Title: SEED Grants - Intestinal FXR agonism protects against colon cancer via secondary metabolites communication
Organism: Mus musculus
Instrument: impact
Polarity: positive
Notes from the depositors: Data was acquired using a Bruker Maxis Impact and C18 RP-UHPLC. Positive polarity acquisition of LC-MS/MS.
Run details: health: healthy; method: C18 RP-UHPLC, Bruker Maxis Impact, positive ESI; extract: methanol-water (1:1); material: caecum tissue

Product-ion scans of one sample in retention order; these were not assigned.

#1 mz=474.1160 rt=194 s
mass = 408.0551,393.0639,391.0449,390.0390,375.0732,374.0984,374.0631,349.0896,348.0881,323.0716,273.0732,261.0273,239.0456,219.0183,201.0538,200.0420,192.0490,187.1487,182.0371,181.0546,169.1350,153.0087
Abund = 378,91,117,362,156,136,495,332,1000,103,196,107,153,115,199,98,281,137,184,97,98,99

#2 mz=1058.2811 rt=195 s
mass = 1058.2792,1056.2659,897.2307,896.2264,894.2110,878.2117,877.2084,876.2028,715.1491,714.1481,570.1097,554.0953,553.0968,552.0972,410.0545,409.0559,408.0536,390.0434,348.0850,183.0860,165.0767,163.0583
Abund = 437,77,61,190,32,35,57,175,55,189,37,20,56,254,80,237,1000,106,50,31,30,22

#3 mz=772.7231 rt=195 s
mass = 747.1782,715.1507,714.1523,707.1935,553.0936,552.0948,534.0896,409.0557,408.0549,391.0533,390.0429,375.0706,374.0650,348.0871,183.0862,165.0751,163.0669,147.0637,145.0518,129.0532,127.0414,99.0429
Abund = 62,229,615,62,150,521,138,122,393,198,1000,62,102,79,482,216,81,84,112,146,63,66

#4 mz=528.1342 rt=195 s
mass = 410.0450,409.0588,408.0541,392.0395,391.0496,390.0448,375.0710,374.0668,349.0921,348.0876,273.0723,272.0650,263.0582,257.0580,242.0600,227.0484,209.0490,201.0503,200.0454,192.0465,191.0349,165.0722
Abund = 61,210,1000,55,120,846,60,289,230,982,66,202,101,100,106,57,72,168,134,351,82,62

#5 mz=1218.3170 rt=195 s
mass = 1218.3148,1200.2980,1058.2782,1040.2552,1039.2561,1038.2528,878.2038,877.2040,876.2001,858.1898,841.1910,840.1827,732.1624,715.1498,714.1494,570.1006,553.0961,552.0970,410.0553,409.0553,408.0547,390.0461
Abund = 297,48,79,64,138,356,107,347,1000,64,49,55,75,155,478,73,106,485,46,115,621,107

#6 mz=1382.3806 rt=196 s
mass = 1382.3799,1380.3706,1201.3096,1200.3101,1040.2557,1039.2605,1038.2511,879.2045,878.2033,877.2026,876.2012,716.1535,715.1510,714.1485,696.1411,553.1019,552.0953,535.0879,534.0856,408.0528,391.0469,390.0430
Abund = 473,325,81,131,72,128,278,40,105,271,669,148,351,1000,38,68,211,52,182,111,44,218

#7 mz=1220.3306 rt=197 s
mass = 1220.3298,1218.3237,1059.2825,1058.2778,1040.2550,1039.2590,1038.2534,878.2117,877.2041,876.2036,858.1876,840.1950,715.1611,714.1506,570.1048,554.0962,553.0996,552.0974,409.0589,408.0536,390.0425,374.0688
Abund = 653,146,77,100,78,199,331,155,436,1000,61,84,131,489,84,62,213,562,151,681,211,78

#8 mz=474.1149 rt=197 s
mass = 409.0578,408.0537,392.0424,391.0473,390.0423,375.0697,374.0662,349.0902,348.0876,297.0450,273.0725,272.0674,263.0577,257.0539,236.0523,221.0304,201.0521,200.0430,192.0474,191.0360,182.0322,161.0295
Abund = 105,312,85,226,1000,91,377,90,387,92,253,159,131,82,77,112,357,231,604,151,156,78

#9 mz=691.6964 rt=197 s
mass = 554.0983,553.0981,552.0937,535.0898,534.0851,474.0595,409.0576,408.0530,391.0458,390.0432,374.0638,354.0954,348.0842,183.0872,165.0767,163.0578,147.0647,145.0479,129.0557,127.0377,111.0459,86.0321
Abund = 44,146,522,108,211,66,72,282,206,1000,175,47,106,298,219,49,77,81,203,76,75,53

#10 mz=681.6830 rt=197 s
mass = 669.7368,623.0241,622.0306,553.0983,552.0982,540.0050,536.1155,534.0804,474.4523,474.1219,474.0672,409.0566,408.0522,391.0495,390.0428,375.0815,374.0632,272.0664,268.0508,173.0886,145.0517,127.0387
Abund = 47,136,1000,164,330,56,65,59,63,52,59,70,178,225,464,49,155,90,61,67,69,203

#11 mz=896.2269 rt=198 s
mass = 896.2258,736.1762,735.1794,734.1741,715.1547,714.1456,570.1104,553.0991,552.0958,410.0557,409.0565,408.0534,391.0479,390.0428,374.0670,348.0865
Abund = 500,49,115,352,22,48,28,61,207,62,199,1000,33,103,37,121

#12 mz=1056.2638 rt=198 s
mass = 1056.2616,1039.2667,1038.2523,896.2227,894.2117,878.2095,877.2085,876.2001,732.1544,716.1506,715.1510,714.1472,570.1049,553.0983,552.0948,410.0553,409.0578,408.0535,390.0440,374.0642,348.0883,145.0484
Abund = 368,22,60,21,27,47,108,303,63,26,74,284,32,71,261,45,171,1000,93,22,43,22

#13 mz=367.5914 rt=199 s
mass = 349.0891,348.0869,320.0681,295.2060,277.2107,261.0331,257.1105,257.0486,251.1771,239.0409,237.0335,206.1361,192.0477,183.0520,182.9977,177.0623,177.0092,176.0348,173.0066,166.0835,139.0487,97.0280
Abund = 363,1000,49,56,41,47,45,86,65,59,46,51,41,39,71,55,69,51,40,68,48,53

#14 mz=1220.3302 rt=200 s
mass = 1220.3298,1218.3168,1040.2469,1039.2543,1038.2559,879.2026,878.2004,877.2045,876.1995,858.1845,717.1453,716.1537,715.1496,714.1473,696.1400,553.1009,552.0964,535.0861,534.0838,408.0523,391.0456,390.0432
Abund = 425,115,30,74,150,24,74,199,459,21,32,108,323,1000,32,55,206,61,231,88,70,265

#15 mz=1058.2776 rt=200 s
mass = 1058.2773,1056.2679,1038.2571,896.2195,878.2022,877.2037,876.2001,841.1786,840.1835,716.1550,715.1489,714.1475,570.1049,554.0974,553.0997,552.0950,409.0582,408.0537,391.0467,390.0436,374.0659,348.0905
Abund = 817,268,75,154,182,409,777,100,181,62,192,590,63,61,269,812,215,1000,92,265,105,60

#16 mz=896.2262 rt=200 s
mass = 896.2250,894.2189,823.1685,735.1736,734.1759,715.1541,714.1572,554.1013,553.0987,552.0979,534.0820,411.0640,410.0536,409.0561,408.0547,391.0440,390.0410,375.0705,374.0650,348.0850,245.1779,145.0516
Abund = 665,132,56,107,238,105,59,99,97,365,220,56,193,220,1000,64,616,65,124,127,55,57

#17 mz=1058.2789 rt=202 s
mass = 1058.2762,1056.2650,997.7554,896.2267,894.1943,878.2119,877.2073,876.2023,734.1632,716.1642,715.1548,714.1437,570.1153,554.1013,552.0941,534.0912,409.0628,408.0547,391.0450,390.0411,325.1017,163.0595
Abund = 984,175,80,245,91,151,431,808,91,145,249,1000,98,162,558,131,162,813,296,497,87,82

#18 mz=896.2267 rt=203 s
mass = 896.2267,736.1840,735.1766,734.1744,715.1494,714.1495,570.1069,554.0980,553.0981,552.0957,410.0534,409.0575,408.0535,392.0402,391.0457,390.0425,374.0656,349.0903,348.0856
Abund = 558,61,153,473,31,101,26,38,111,471,39,205,1000,31,83,341,133,38,174

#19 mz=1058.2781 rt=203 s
mass = 1058.2786,1056.2616,896.2270,878.2093,877.2032,876.2001,858.1840,840.1790,716.1505,715.1512,714.1479,696.1354,553.1007,552.0961,535.0878,534.0844,409.0552,408.0516,392.0451,391.0469,390.0432,374.0643
Abund = 726,25,26,56,171,409,27,25,127,329,1000,32,78,240,64,242,29,116,25,79,384,26

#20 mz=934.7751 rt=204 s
mass = 878.2082,876.2012,716.1440,715.1532,714.1477,697.1370,553.0967,552.0972,408.0537,391.0501,390.0406,325.1125,289.0887,184.0948,183.0863,165.0766,164.0628,163.0599,147.0643,145.0487,129.0523,127.0380
Abund = 78,364,88,311,1000,73,214,388,93,171,277,294,123,69,555,184,60,399,112,440,75,179

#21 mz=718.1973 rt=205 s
mass = 718.1981,622.0370,558.1376,557.1522,556.1439,554.1234,537.1215,536.1202,519.1086,518.1113,458.0832,401.0339,393.0750,392.0774,391.0453,390.0424,384.1963,375.0680,374.0671,348.0887,252.1185,235.1041
Abund = 862,53,76,183,1000,56,126,456,98,454,66,55,140,629,50,204,59,95,573,202,67,66

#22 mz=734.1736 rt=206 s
mass = 734.1757,553.0966,552.0953,410.0540,409.0558,408.0533,391.0438,390.0442,375.0664,374.0664,349.0902,348.0865
Abund = 170,31,90,64,217,1000,37,142,24,140,93,426

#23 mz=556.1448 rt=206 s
mass = 556.1442,394.0811,393.0799,392.0767,390.0443,375.0691,374.0647,349.0929,348.0867
Abund = 426,30,265,1000,44,74,298,122,557

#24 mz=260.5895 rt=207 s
mass = 251.1002,243.0706,229.0616,221.0554,220.8745,204.0844,202.0615,200.1093,192.0503,188.1474,180.9613,178.0844,167.0215,153.0004,149.0132,147.0397,134.9942,133.0552,130.0623,120.0814,119.0839,95.0643
Abund = 327,316,608,312,312,589,688,335,338,304,308,452,551,346,1000,331,327,426,357,399,319,300

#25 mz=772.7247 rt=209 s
mass = 715.1589,714.1450,677.5438,585.1334,570.1109,553.1013,552.0875,546.1400,545.1398,494.2215,440.1842,401.0910,392.0473,391.0437,390.0425,383.0916,374.0667,213.1241,183.0876,167.0808,163.0604,153.0579
Abund = 85,252,63,49,57,109,236,59,274,47,57,101,102,269,1000,127,94,50,85,48,57,55

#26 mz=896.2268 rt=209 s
mass = 896.2266,716.1495,715.1500,714.1485,697.1413,696.1367,570.1033,554.1014,553.0994,552.0958,536.0856,535.0877,534.0857,474.0663,410.0548,409.0563,408.0538,392.0439,391.0473,390.0433,374.0644,348.0851
Abund = 625,112,291,937,34,61,25,35,127,383,31,119,516,23,23,47,366,53,240,1000,92,67

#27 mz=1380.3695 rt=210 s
mass = 1380.3694,1363.3486,1202.3076,1201.3035,1200.3099,1040.2666,1039.2614,1038.2565,878.2057,877.2032,876.2035,717.1478,716.1570,715.1547,714.1494,697.1395,696.1440,554.0996,553.0989,552.0969,534.0955,390.0441
Abund = 390,47,59,102,188,46,148,286,70,228,583,51,90,364,1000,50,51,63,148,556,49,183

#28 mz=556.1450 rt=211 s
mass = 556.1451,394.0830,393.0789,392.0768,375.0702,374.0645,350.0951,349.0923,348.0864
Abund = 361,30,242,1000,79,248,31,120,584

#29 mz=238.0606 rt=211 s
mass = 233.0612,231.0768,193.1308,191.1553,189.0728,184.8738,167.0235,155.9917,151.0308,150.0177,137.0084,127.0253,98.9723
Abund = 441,564,526,410,1000,426,426,420,675,739,452,468,612

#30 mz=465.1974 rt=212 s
mass = 465.1998,406.0951,393.6918,391.0445,390.0482,382.2606,349.0849,348.0857,313.1335,291.1973,251.0583,231.1173,230.0826,201.1249,200.1133,156.0740,146.0693,124.0716,120.0830,110.0722,87.0550,86.0975
Abund = 1000,182,40,56,59,42,48,42,44,40,43,39,55,53,47,65,43,50,43,55,44,42
